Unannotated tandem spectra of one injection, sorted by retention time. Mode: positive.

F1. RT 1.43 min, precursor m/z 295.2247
#	m/z	Relative intensity
1	123.0794	155
2	149.0202	999
3	149.1329	185
4	161.0959	140
5	162.1007	170
6	205.0845	225
7	222.1210	173
8	277.2235	155
9	279.1553	370
10	295.2217	824

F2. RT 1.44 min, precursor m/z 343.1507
#	m/z	Relative intensity
1	59.0627	70
2	105.0308	80
3	163.0747	287
4	282.2746	83
5	293.2379	69
6	301.1376	115
7	302.1440	999
8	325.2220	90
9	325.2738	92
10	326.2770	112

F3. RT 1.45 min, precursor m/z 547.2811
#	m/z	Relative intensity
1	59.0628	107
2	184.0721	874
3	185.0755	226
4	292.2354	96
5	383.1309	84
6	403.2263	72
7	404.2322	115
8	529.3486	101
9	530.3774	534
10	547.2774	999

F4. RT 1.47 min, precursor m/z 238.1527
#	m/z	Relative intensity
1	84.0805	212
2	112.0466	107
3	154.1023	73
4	179.0985	68
5	193.1557	94
6	196.1113	89
7	196.1449	198
8	196.9187	136
9	221.1526	61
10	238.1528	999

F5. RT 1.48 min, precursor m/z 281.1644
#	m/z	Relative intensity
1	121.0272	49
2	122.0298	35
3	149.0231	531
4	150.0255	682
5	151.0274	999
6	205.0866	40
7	206.0902	71
8	207.0896	188
9	281.1650	296

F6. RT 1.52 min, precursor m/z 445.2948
#	m/z	Relative intensity
1	59.0635	81
2	149.1304	66
3	205.1950	59
4	267.1655	50
5	301.2145	999
6	319.2214	138
7	319.2375	75
8	427.3079	67
9	428.3260	61
10	445.3002	708

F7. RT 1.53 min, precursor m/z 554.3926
#	m/z	Relative intensity
1	184.0722	130
2	478.3262	68
3	496.3392	999
4	554.3932	178

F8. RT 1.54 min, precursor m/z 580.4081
#	m/z	Relative intensity
1	184.0722	356
2	504.3452	42
3	522.3542	999
4	580.4051	194

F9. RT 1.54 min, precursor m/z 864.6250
#	m/z	Relative intensity
1	257.2432	23
2	496.3319	48
3	518.3110	41
4	519.3085	40
5	522.3675	25
6	534.3728	32
7	544.3323	27
8	544.3647	27
9	847.6071	159
10	864.6243	999

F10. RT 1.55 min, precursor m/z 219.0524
#	m/z	Relative intensity
1	54.9881	61
2	98.9747	999
3	99.9829	46
4	158.0149	32
5	158.9969	103
6	159.0327	397
7	203.1366	115
8	219.0551	38

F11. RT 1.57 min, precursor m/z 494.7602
#	m/z	Relative intensity
1	59.0634	437
2	239.1089	304
3	281.1566	293
4	375.1693	678
5	431.1870	999
6	435.2696	365
7	454.3107	979
8	464.2680	471
9	477.3322	860
10	477.3502	287

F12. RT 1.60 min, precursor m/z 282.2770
#	m/z	Relative intensity
1	149.0213	208
2	150.0248	532
3	151.0284	999
4	152.0312	625
5	180.9745	301
6	208.0968	158
7	223.1062	127
8	240.1605	112
9	252.2720	324
10	264.2671	473

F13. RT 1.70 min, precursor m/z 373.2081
#	m/z	Relative intensity
1	59.0618	7
2	263.2397	5
3	283.2634	34
4	284.2661	130
5	306.2552	11
6	324.2627	18
7	356.1111	14
8	356.2076	5
9	356.2851	13
10	373.2107	999

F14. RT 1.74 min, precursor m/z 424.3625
#	m/z	Relative intensity
1	89.0608	95
2	133.0854	128
3	149.0238	187
4	155.0078	46
5	167.0354	40
6	177.1112	37
7	239.1490	353
8	407.2729	292
9	407.3359	999
10	424.3659	958

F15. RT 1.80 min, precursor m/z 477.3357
#	m/z	Relative intensity
1	59.0620	13
2	102.1298	23
3	221.0935	38
4	239.1048	262
5	283.2597	46
6	394.2184	13
7	416.2282	14
8	434.2345	34
9	442.3275	44
10	477.3361	999

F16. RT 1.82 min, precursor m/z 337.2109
#	m/z	Relative intensity
1	59.0626	999
2	279.0880	40
3	320.2890	39
4	337.2150	705

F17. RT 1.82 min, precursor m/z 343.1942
#	m/z	Relative intensity
1	283.2624	194
2	284.2671	999
3	302.1442	53
4	343.1955	511

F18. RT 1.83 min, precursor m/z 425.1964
#	m/z	Relative intensity
1	89.0598	21
2	133.0858	40
3	239.1463	33
4	240.1528	33
5	305.2206	22
6	375.3397	25
7	407.3181	23
8	408.2552	78
9	408.3416	349
10	425.1987	999

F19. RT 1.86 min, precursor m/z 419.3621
#	m/z	Relative intensity
1	123.1189	45
2	149.0221	38
3	346.2728	246
4	359.1794	33
5	383.3304	44
6	401.3119	43
7	401.3363	45
8	401.3593	26
9	402.3058	77
10	419.3626	999

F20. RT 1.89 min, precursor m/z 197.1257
#	m/z	Relative intensity
1	84.0815	244
2	111.0248	149
3	113.0331	999
4	114.9554	342
5	137.0981	166
6	141.0898	620
7	152.9273	175
8	155.0764	221
9	155.1111	464
10	155.9820	221

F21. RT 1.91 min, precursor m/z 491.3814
#	m/z	Relative intensity
1	59.0628	116
2	323.0975	61
3	379.1671	37
4	395.4089	62
5	435.2320	29
6	435.2490	33
7	456.3317	7
8	473.1909	23
9	474.3353	15
10	491.3815	999

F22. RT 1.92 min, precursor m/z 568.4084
#	m/z	Relative intensity
1	184.0719	111
2	492.3426	64
3	510.3540	999
4	568.4042	167

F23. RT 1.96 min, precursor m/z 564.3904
#	m/z	Relative intensity
1	184.0717	49
2	268.2992	180
3	275.1297	30
4	286.3089	532
5	399.3171	21
6	423.3002	22
7	529.3792	29
8	547.3577	23
9	547.3818	32
10	564.3865	999

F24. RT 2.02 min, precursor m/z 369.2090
#	m/z	Relative intensity
1	309.2782	128
2	310.2821	616
3	369.2096	999

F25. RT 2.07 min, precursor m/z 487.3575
#	m/z	Relative intensity
1	59.0626	45
2	293.1835	77
3	367.2048	32
4	369.2073	48
5	427.1604	24
6	427.2356	85
7	427.2679	30
8	444.2589	188
9	470.3396	21
10	487.3622	999

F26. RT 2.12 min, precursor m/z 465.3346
#	m/z	Relative intensity
1	292.2974	194
2	293.3018	999
3	303.2340	221
4	304.2325	534
5	310.3094	114
6	311.3134	729
7	322.2389	116
8	391.2717	167
9	447.3050	917
10	448.3148	457

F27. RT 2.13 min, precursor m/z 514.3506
#	m/z	Relative intensity
1	113.0595	61
2	229.0435	57
3	236.1359	31
4	247.1370	62
5	453.2982	365
6	454.1958	28
7	471.3043	202
8	496.3322	68
9	497.3689	36
10	514.3510	999

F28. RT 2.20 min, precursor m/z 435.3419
#	m/z	Relative intensity
1	80.9483	766
2	352.2056	431
3	362.3071	437
4	377.2029	570
5	377.2600	999
6	394.1819	420
7	399.3213	413
8	400.3236	666
9	417.3544	546
10	418.3368	446

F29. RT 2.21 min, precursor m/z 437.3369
#	m/z	Relative intensity
1	295.1934	999
2	336.2205	109
3	355.2163	131
4	377.1262	32
5	377.1952	369
6	396.2417	31

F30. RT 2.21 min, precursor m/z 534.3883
#	m/z	Relative intensity
1	104.1051	37
2	184.0729	20
3	393.2976	21
4	393.3178	23
5	475.2562	34
6	475.2827	21
7	475.3171	18
8	481.2378	30
9	517.2427	37
10	534.3864	999

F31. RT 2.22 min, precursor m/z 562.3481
#	m/z	Relative intensity
1	322.1032	35
2	390.2841	33
3	441.2043	165
4	461.2730	22
5	502.2577	124
6	503.2535	68
7	503.3241	35
8	504.1829	23
9	544.3336	23
10	562.3438	999

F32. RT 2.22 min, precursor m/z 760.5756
#	m/z	Relative intensity
1	369.2113	62
2	370.2154	68
3	443.2421	39
4	504.2693	80
5	575.5021	36
6	640.3330	66
7	700.4144	96
8	700.4828	234
9	743.5522	82
10	760.5729	999

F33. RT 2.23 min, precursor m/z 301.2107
#	m/z	Relative intensity
1	255.2854	53
2	265.2690	24
3	271.2831	162
4	283.2814	144
5	284.2666	25
6	284.2946	13
7	301.2106	999

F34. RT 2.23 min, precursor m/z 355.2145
#	m/z	Relative intensity
1	245.2267	35
2	263.2357	62
3	295.1942	999
4	337.2740	59
5	355.2163	126

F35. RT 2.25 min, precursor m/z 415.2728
#	m/z	Relative intensity
1	295.1950	999
2	355.2135	224
3	415.2789	122

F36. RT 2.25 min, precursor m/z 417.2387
#	m/z	Relative intensity
1	279.2178	49
2	295.1982	100
3	296.1983	156
4	297.2010	354
5	353.3151	70
6	357.2255	108
7	381.3096	81
8	382.3205	57
9	399.3242	191
10	417.2438	999

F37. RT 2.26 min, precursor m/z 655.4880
#	m/z	Relative intensity
1	279.2148	84
2	301.1408	49
3	301.2122	999
4	377.2668	591
5	399.2585	52
6	535.4557	223
7	553.4603	45
8	595.4033	41
9	595.4948	221
10	655.4847	802

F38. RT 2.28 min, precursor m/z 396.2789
#	m/z	Relative intensity
1	269.2254	43
2	287.2364	73
3	295.1935	999
4	336.2188	55
5	355.2174	107
6	379.2853	97

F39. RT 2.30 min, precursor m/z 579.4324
#	m/z	Relative intensity
1	300.2888	58
2	301.1395	999
3	301.2118	263
4	301.2921	71
5	579.4316	403

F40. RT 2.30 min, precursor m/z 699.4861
#	m/z	Relative intensity
1	369.2088	417
2	443.2445	161
3	516.3678	16
4	639.4445	28
5	640.3442	13
6	699.4835	999

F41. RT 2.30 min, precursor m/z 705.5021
#	m/z	Relative intensity
1	300.2873	269
2	301.1388	57
3	301.2093	230
4	301.2927	213
5	427.2794	999
6	664.3665	45
7	705.4988	722

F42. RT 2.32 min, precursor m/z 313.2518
#	m/z	Relative intensity
1	91.0548	748
2	145.0979	39
3	149.0230	999
4	173.1334	41
5	205.0859	259
6	215.1802	75
7	239.0675	56
8	295.1938	311
9	295.2380	96
10	313.2536	743

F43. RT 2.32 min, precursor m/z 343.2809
#	m/z	Relative intensity
1	163.0743	233
2	284.2666	257
3	301.1404	183
4	302.1437	999
5	302.2126	340
6	325.1627	99
7	325.2264	66
8	325.2787	122
9	326.2702	137
10	327.0731	88

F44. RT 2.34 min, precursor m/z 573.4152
#	m/z	Relative intensity
1	217.0504	49
2	261.0428	48
3	398.3081	28
4	426.3297	72
5	453.1842	252
6	454.1980	35
7	513.1867	23
8	513.2418	34
9	556.3183	21
10	573.4156	999

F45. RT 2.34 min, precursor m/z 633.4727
#	m/z	Relative intensity
1	261.0424	63
2	355.2775	44
3	377.1278	134
4	377.1981	62
5	453.1813	43
6	573.3442	444
7	573.4154	999
8	615.3981	38

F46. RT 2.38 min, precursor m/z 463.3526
#	m/z	Relative intensity
1	59.0627	152
2	403.2130	911
3	463.3520	999

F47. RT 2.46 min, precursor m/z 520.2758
#	m/z	Relative intensity
1	459.2200	151
2	459.3152	14
3	460.2773	11
4	476.3645	43
5	476.3817	81
6	477.2350	49
7	477.3096	22
8	479.1977	22
9	485.3884	14
10	520.2758	999

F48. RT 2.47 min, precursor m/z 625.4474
#	m/z	Relative intensity
1	337.2988	7
2	343.1982	37
3	484.3387	22
4	502.3691	8
5	582.3334	20
6	607.3948	9
7	625.4441	999

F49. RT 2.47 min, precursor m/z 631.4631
#	m/z	Relative intensity
1	240.2398	18
2	301.1377	66
3	313.2702	93
4	314.2753	73
5	327.2267	332
6	331.2828	127
7	332.2896	127
8	348.3090	45
9	349.3149	50
10	631.4609	999

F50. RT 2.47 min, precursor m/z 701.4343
#	m/z	Relative intensity
1	345.2070	63
2	355.2755	10
3	369.3120	9
4	371.2236	303
5	419.1573	16
6	419.2437	26
7	641.4191	17
8	641.5160	12
9	660.2879	20
10	701.4360	999

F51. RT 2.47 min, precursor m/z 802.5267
#	m/z	Relative intensity
1	459.2184	345
2	520.2706	637
3	741.4678	343
4	802.5224	999

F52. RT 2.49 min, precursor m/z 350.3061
#	m/z	Relative intensity
1	240.2374	33
2	241.2401	38
3	259.2553	23
4	313.2679	27
5	313.2762	21
6	314.2740	34
7	315.2811	355
8	332.2940	18
9	333.2918	284
10	350.3013	999

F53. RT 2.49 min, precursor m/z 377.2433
#	m/z	Relative intensity
1	334.1692	91
2	336.1848	999
3	336.2875	110

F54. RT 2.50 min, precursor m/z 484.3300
#	m/z	Relative intensity
1	310.3074	26
2	312.3162	18
3	341.3031	88
4	342.3091	63
5	343.3125	347
6	423.2856	38
7	443.3081	12
8	466.3176	192
9	467.4167	17
10	484.3302	999

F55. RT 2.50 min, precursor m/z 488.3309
#	m/z	Relative intensity
1	341.3020	72
2	347.3141	38
3	427.2788	355
4	429.2609	39
5	430.2565	35
6	445.2900	493
7	453.3593	46
8	470.3113	36
9	471.3542	46
10	488.3344	999

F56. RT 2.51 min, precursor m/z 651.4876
#	m/z	Relative intensity
1	184.0732	6
2	295.1948	151
3	321.2087	118
4	369.2299	21
5	651.4865	999

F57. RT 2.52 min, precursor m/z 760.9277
#	m/z	Relative intensity
1	295.1982	188
2	371.2240	572
3	429.2533	419
4	430.2495	193
5	430.2727	209
6	691.5123	178
7	701.4058	189
8	701.4453	641
9	701.5013	999
10	760.9188	584

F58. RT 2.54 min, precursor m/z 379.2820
#	m/z	Relative intensity
1	101.1096	37
2	232.0730	122
3	250.0867	149
4	321.2141	112
5	327.2644	32
6	337.2913	31
7	337.3068	39
8	338.2969	524
9	361.2896	51
10	379.2821	999

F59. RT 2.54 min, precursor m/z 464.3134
#	m/z	Relative intensity
1	171.1359	99
2	292.2953	84
3	303.2212	89
4	404.2178	303
5	423.1855	65
6	429.3067	53
7	446.2889	111
8	447.1288	56
9	447.3673	50
10	464.3169	999

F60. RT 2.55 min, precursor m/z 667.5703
#	m/z	Relative intensity
1	337.2927	999
2	552.5051	70
3	667.5621	270

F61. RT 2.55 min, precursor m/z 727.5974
#	m/z	Relative intensity
1	59.0618	79
2	313.2667	29
3	397.2902	36
4	445.2932	21
5	445.3221	23
6	449.3525	23
7	667.4706	38
8	667.5384	271
9	667.5865	21
10	727.6026	999

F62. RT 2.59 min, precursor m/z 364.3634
#	m/z	Relative intensity
1	61.0856	31
2	102.1084	30
3	255.2907	196
4	273.3000	55
5	329.3272	999
6	347.3376	537
7	364.3640	74

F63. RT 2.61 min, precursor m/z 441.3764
#	m/z	Relative intensity
1	59.0627	82
2	321.2097	999
3	381.1312	62
4	381.2329	186
5	381.2659	55
6	383.3138	111
7	441.3737	452

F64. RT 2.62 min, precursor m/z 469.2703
#	m/z	Relative intensity
1	59.0652	89
2	283.1745	124
3	283.1857	37
4	284.1808	199
5	409.2577	45
6	425.1868	61
7	428.3211	76
8	437.3003	31
9	452.3715	151
10	469.2750	999

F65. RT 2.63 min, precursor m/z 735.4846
#	m/z	Relative intensity
1	295.1943	105
2	369.2310	61
3	379.2817	46
4	387.2421	47
5	405.2104	56
6	607.4600	59
7	625.4772	101
8	675.4838	40
9	699.5043	121
10	735.4900	999

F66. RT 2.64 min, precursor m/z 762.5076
#	m/z	Relative intensity
1	295.1920	73
2	369.2351	30
3	430.2551	18
4	431.2654	16
5	432.2275	282
6	577.5211	230
7	699.4884	33
8	700.5077	31
9	702.5078	28
10	762.5098	999

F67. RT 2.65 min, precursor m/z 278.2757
#	m/z	Relative intensity
1	121.0274	41
2	149.0219	999
3	158.0105	48
4	205.0840	144

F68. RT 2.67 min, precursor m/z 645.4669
#	m/z	Relative intensity
1	133.0865	45
2	315.2277	59
3	353.2570	48
4	460.2875	30
5	482.3916	15
6	504.3687	21
7	563.3600	22
8	610.4325	17
9	636.9384	61
10	645.4709	999

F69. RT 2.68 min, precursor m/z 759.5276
#	m/z	Relative intensity
1	295.1948	37
2	369.2275	25
3	379.2808	10
4	387.2340	10
5	403.2851	120
6	429.2511	129
7	429.3085	13
8	625.4568	27
9	699.4921	133
10	759.5297	999

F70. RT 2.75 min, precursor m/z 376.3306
#	m/z	Relative intensity
1	247.2423	83
2	248.2454	70
3	249.2480	178
4	265.2542	130
5	266.2539	141
6	267.2593	406
7	285.2699	78
8	341.2963	999
9	359.3069	952
10	376.3253	362

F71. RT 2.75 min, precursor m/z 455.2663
#	m/z	Relative intensity
1	321.2108	999
2	395.2476	203
3	455.2695	682

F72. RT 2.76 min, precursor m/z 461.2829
#	m/z	Relative intensity
1	104.9936	65
2	379.2814	999
3	401.2661	70
4	420.2960	54
5	461.2873	621

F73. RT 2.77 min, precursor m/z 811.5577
#	m/z	Relative intensity
1	321.2099	401
2	395.2481	291
3	455.2685	999
4	659.4915	150
5	677.5077	33
6	751.5384	229
7	811.5610	919

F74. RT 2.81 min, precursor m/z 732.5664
#	m/z	Relative intensity
1	340.2929	406
2	357.3010	663
3	358.3030	999
4	359.3055	615
5	374.3252	360
6	375.3297	524
7	376.2735	888
8	376.3290	366
9	554.4195	794
10	732.5560	570

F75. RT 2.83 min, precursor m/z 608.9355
#	m/z	Relative intensity
1	309.2808	183
2	310.2797	99
3	313.1469	110
4	314.1379	91
5	430.7878	999
6	431.2865	254
7	443.2202	263
8	461.2344	221
9	468.3755	87
10	608.9303	574

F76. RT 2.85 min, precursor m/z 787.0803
#	m/z	Relative intensity
1	321.2084	994
2	395.2482	883
3	430.2996	706
4	430.7869	999
5	431.2229	781
6	431.3008	631
7	608.9304	977
8	609.4303	345
9	659.4967	541
10	751.5253	416

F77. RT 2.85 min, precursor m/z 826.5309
#	m/z	Relative intensity
1	184.0712	81
2	336.1852	564
3	410.2197	999
4	470.2406	355
5	470.2611	113
6	766.5089	879
7	790.4561	128
8	808.4623	79
9	808.5043	263
10	809.5124	136

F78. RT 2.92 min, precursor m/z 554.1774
#	m/z	Relative intensity
1	133.0854	125
2	223.0635	221
3	266.9985	187
4	281.0511	200
5	327.2022	116
6	355.0704	643
7	371.1012	975
8	376.2740	154
9	537.4359	999
10	554.1793	331

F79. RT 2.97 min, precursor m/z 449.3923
#	m/z	Relative intensity
1	59.0621	933
2	171.1475	30
3	376.3226	31
4	449.3916	999

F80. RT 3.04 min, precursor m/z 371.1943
#	m/z	Relative intensity
1	59.0630	734
2	88.1124	162
3	101.0246	77
4	129.0529	100
5	325.3277	266
6	326.2986	136
7	326.3334	999
8	353.2940	92
9	354.2991	107
10	371.1957	661

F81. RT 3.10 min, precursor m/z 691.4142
#	m/z	Relative intensity
1	301.1402	291
2	413.2653	999
3	691.4235	455

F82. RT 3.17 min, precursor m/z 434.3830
#	m/z	Relative intensity
1	131.0714	36
2	149.0799	50
3	167.0912	109
4	353.3162	31
5	399.3266	427
6	417.3550	999
7	434.3817	391

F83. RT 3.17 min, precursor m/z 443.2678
#	m/z	Relative intensity
1	256.2646	51
2	309.2094	427
3	323.2255	999
4	383.2508	303
5	425.3718	158
6	443.2692	444

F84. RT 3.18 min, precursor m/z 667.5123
#	m/z	Relative intensity
1	309.2109	173
2	323.2268	152
3	365.2345	11
4	383.2498	37
5	552.5032	40
6	607.3625	5
7	607.4931	143
8	649.5043	7
9	665.3969	8
10	667.5170	999

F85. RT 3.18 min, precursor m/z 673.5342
#	m/z	Relative intensity
1	329.2436	999
2	367.2841	179
3	389.2645	51
4	613.4998	68
5	638.4755	32
6	673.5338	797

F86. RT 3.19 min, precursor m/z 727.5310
#	m/z	Relative intensity
1	309.2102	131
2	323.2270	71
3	383.2514	59
4	443.2664	202
5	607.4960	90
6	667.5202	999
7	727.5347	166

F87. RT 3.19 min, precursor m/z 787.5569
#	m/z	Relative intensity
1	309.2103	189
2	383.2420	100
3	443.2676	827
4	503.1913	42
5	635.5070	51
6	646.4794	72
7	653.5043	46
8	727.5432	360
9	751.4802	33
10	787.5560	999

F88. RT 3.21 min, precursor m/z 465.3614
#	m/z	Relative intensity
1	323.2256	878
2	364.2560	102
3	383.2493	172
4	405.2281	999
5	418.3661	101
6	430.2650	105
7	447.3854	37

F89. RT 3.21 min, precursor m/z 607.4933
#	m/z	Relative intensity
1	301.1403	618
2	323.2263	999
3	329.2427	396
4	607.4956	971

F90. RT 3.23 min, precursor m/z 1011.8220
#	m/z	Relative intensity
1	309.2118	55
2	635.4990	33
3	667.5193	999
4	668.5200	40
5	727.5414	187
6	929.7214	53
7	951.6607	32
8	951.7115	133
9	951.7937	56

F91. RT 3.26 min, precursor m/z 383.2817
#	m/z	Relative intensity
1	301.1416	416
2	323.2257	999
3	323.3143	253
4	365.3176	79

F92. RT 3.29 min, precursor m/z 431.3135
#	m/z	Relative intensity
1	95.0887	19
2	311.2965	15
3	350.2751	16
4	371.2299	24
5	382.3487	21
6	386.3470	16
7	413.3326	17
8	414.3168	19
9	414.3525	60
10	431.3075	999

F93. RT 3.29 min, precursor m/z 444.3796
#	m/z	Relative intensity
1	59.0628	346
2	185.1156	25
3	324.2340	106
4	325.2453	46
5	335.2883	32
6	363.3027	45
7	384.2489	31
8	409.3582	30
9	427.3801	42
10	444.3803	999

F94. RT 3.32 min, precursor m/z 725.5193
#	m/z	Relative intensity
1	335.1258	290
2	339.2841	35
3	391.2819	66
4	392.2888	66
5	393.2991	43
6	413.2620	217
7	665.5218	44
8	665.5441	60
9	716.9954	71
10	725.5202	999

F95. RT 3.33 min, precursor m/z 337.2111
#	m/z	Relative intensity
1	59.0631	999
2	337.2114	581

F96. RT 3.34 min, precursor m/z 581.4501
#	m/z	Relative intensity
1	59.0631	110
2	301.1423	130
3	302.1449	137
4	303.1444	103
5	459.2409	23
6	461.2423	61
7	519.2418	49
8	519.2772	45
9	520.3004	16
10	581.4533	999

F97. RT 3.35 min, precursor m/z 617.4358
#	m/z	Relative intensity
1	301.1412	999
2	339.2898	226

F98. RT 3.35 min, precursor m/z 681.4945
#	m/z	Relative intensity
1	133.0847	22
2	177.1124	25
3	339.2892	19
4	365.3010	19
5	621.3994	26
6	646.4647	17
7	664.4578	43
8	672.9759	102
9	673.4816	36
10	681.4954	999

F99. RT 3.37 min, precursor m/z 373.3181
#	m/z	Relative intensity
1	59.0642	129
2	129.0538	354
3	130.0600	132
4	131.0567	112
5	148.0732	119
6	241.1820	171
7	243.1872	200
8	356.1080	92
9	356.1307	150
10	373.3163	999

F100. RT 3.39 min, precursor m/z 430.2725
#	m/z	Relative intensity
1	59.0622	66
2	88.1124	25
3	311.2934	30
4	363.2868	33
5	395.3109	30
6	395.3391	26
7	395.3590	20
8	395.3868	39
9	413.3546	79
10	430.2737	999

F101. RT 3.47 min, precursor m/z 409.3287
#	m/z	Relative intensity
1	113.1324	41
2	149.0220	940
3	150.0257	411
4	167.0330	156
5	168.0354	74
6	262.1527	62
7	280.1589	113
8	349.2426	60
9	392.2886	999
10	409.3234	506

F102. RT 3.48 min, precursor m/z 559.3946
#	m/z	Relative intensity
1	59.0624	119
2	381.2696	23
3	412.3083	37
4	432.3846	34
5	439.2099	28
6	499.3026	22
7	523.1987	42
8	524.4371	27
9	539.2588	92
10	559.3940	999

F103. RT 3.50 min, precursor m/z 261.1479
#	m/z	Relative intensity
1	54.9872	98
2	98.9749	999
3	99.9802	398
4	140.0016	368
5	141.0070	158
6	158.9980	351
7	159.0333	268
8	160.0243	134
9	178.0631	106
10	201.0306	113

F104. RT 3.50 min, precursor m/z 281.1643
#	m/z	Relative intensity
1	122.0313	33
2	149.0220	575
3	150.0260	879
4	151.0277	999
5	205.0818	44
6	206.0882	98
7	207.0943	173
8	281.1653	283

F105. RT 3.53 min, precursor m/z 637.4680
#	m/z	Relative intensity
1	89.0625	39
2	221.1361	32
3	496.3743	24
4	515.2566	24
5	517.3141	197
6	519.3215	24
7	577.3715	35
8	628.9576	80
9	629.4698	34
10	637.4701	999

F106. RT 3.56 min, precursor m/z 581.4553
#	m/z	Relative intensity
1	59.0626	132
2	191.1557	17
3	301.1384	170
4	302.1421	161
5	303.1488	159
6	476.2310	19
7	521.2388	40
8	563.3088	16
9	563.4052	26
10	581.4539	999

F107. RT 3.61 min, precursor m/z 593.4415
#	m/z	Relative intensity
1	89.0593	26
2	385.3546	21
3	399.2534	21
4	533.2410	43
5	533.3124	40
6	535.3523	35
7	535.3707	25
8	584.9333	148
9	585.4302	72
10	593.4363	999

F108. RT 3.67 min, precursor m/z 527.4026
#	m/z	Relative intensity
1	89.0612	73
2	133.0855	81
3	177.1141	57
4	341.3477	50
5	384.2347	53
6	392.7410	46
7	503.3123	46
8	518.8895	480
9	519.3884	78
10	527.4004	999

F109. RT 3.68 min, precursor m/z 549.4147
#	m/z	Relative intensity
1	89.0615	37
2	133.0850	30
3	204.9819	32
4	317.1028	90
5	406.2521	25
6	460.2198	29
7	489.2499	284
8	532.3914	26
9	540.9017	180
10	549.4130	999

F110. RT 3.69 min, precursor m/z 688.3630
#	m/z	Relative intensity
1	149.0217	459
2	279.1589	369
3	280.1617	255
4	281.1681	280
5	391.2839	562
6	392.2903	999
7	393.2908	673
8	551.2803	248
9	671.3388	270
10	688.3699	447

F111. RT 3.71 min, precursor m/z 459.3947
#	m/z	Relative intensity
1	59.0627	563
2	69.0467	94
3	181.0820	30
4	301.1432	172
5	378.3052	22
6	424.3070	46
7	424.3623	46
8	441.3582	82
9	442.3532	29
10	459.3952	999

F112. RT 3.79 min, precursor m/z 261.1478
#	m/z	Relative intensity
1	98.9754	999
2	99.9785	162
3	140.0031	314
4	141.0011	140
5	158.9915	255
6	159.0286	228
7	159.9956	240
8	160.0406	348
9	201.0216	139
10	244.1268	123

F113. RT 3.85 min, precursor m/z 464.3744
#	m/z	Relative intensity
1	74.0973	364
2	88.1132	19
3	149.0224	19
4	171.1377	30
5	308.3027	12
6	343.0189	14
7	423.3222	172
8	431.0890	16
9	446.3919	16
10	464.3727	999

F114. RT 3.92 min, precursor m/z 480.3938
#	m/z	Relative intensity
1	88.1122	500
2	89.1156	207
3	149.0246	42
4	167.9921	208
5	392.2918	42
6	439.3302	45
7	462.2763	35
8	463.3937	234
9	463.4245	36
10	480.3923	999

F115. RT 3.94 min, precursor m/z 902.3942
#	m/z	Relative intensity
1	649.2120	36
2	689.2432	43
3	767.2899	106
4	807.3219	87
5	885.3673	999
6	886.3694	52
7	902.3943	109

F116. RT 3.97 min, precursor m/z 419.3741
#	m/z	Relative intensity
1	149.0237	78
2	157.1004	62
3	159.1131	58
4	211.1474	52
5	257.1894	47
6	355.3292	54
7	365.3188	727
8	383.3320	999
9	384.3298	65
10	401.3429	233

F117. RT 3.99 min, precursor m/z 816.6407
#	m/z	Relative intensity
1	184.0717	59
2	341.3010	16
3	639.4911	18
4	657.5068	67
5	675.5117	50
6	780.5052	24
7	780.5328	17
8	798.5296	147
9	799.6104	77
10	816.6289	999

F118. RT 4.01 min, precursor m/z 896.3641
#	m/z	Relative intensity
1	807.3467	95
2	885.3680	999
3	885.4119	171
4	886.3729	98
5	886.3990	194
6	888.3591	95
7	888.3931	80
8	890.3749	155
9	891.3453	176
10	891.3869	685

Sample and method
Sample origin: Mus musculus
Method: QTOF positive mode
Treatment: palmitate + oleate
Genotype: wild type
Material: macrophages
Study: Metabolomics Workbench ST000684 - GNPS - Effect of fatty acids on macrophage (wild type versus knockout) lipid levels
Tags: Metabolomics Workbench, ST000684, MS analysis
